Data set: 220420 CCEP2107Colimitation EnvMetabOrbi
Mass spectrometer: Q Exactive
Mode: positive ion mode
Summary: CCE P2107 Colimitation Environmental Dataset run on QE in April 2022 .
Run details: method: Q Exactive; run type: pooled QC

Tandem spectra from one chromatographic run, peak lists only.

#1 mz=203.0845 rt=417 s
80.9480 = 1564, 82.9450 = 1359, 91.1060 = 486, 125.0600 = 580,
191.0037 = 540, 203.0856 = 10000

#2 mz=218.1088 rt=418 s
75.9613 = 198, 80.9479 = 313, 155.1069 = 394, 156.0733 = 283,
201.1125 = 275, 203.0854 = 2256, 218.1090 = 10000

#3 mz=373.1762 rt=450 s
282.0762 = 1357, 300.0869 = 10000, 328.1184 = 1277

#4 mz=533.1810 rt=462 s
75.0263 = 991, 79.0212 = 475, 91.0575 = 854, 93.0367 = 861,
140.0885 = 536, 168.1205 = 2491, 277.0162 = 457, 298.0308 = 878,
302.0859 = 1636, 311.0512 = 1042, 338.0620 = 10000, 364.0774 = 925,
469.1972 = 1118, 505.1753 = 2059

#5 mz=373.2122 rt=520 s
268.0971 = 10000, 286.1077 = 5225, 300.1233 = 1713

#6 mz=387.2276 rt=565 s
268.0970 = 10000, 286.1075 = 2859, 314.1388 = 1116

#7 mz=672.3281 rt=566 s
268.0971 = 10000, 286.1077 = 4480, 314.1390 = 3811

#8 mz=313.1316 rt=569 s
80.9479 = 346, 184.8886 = 177, 211.0997 = 334, 213.1147 = 414,
240.1023 = 809, 241.1102 = 2961, 267.0870 = 933, 268.0967 = 1627,
268.2636 = 2512, 284.0923 = 435, 285.0968 = 4402, 285.1310 = 235,
286.1064 = 742, 313.1312 = 10000
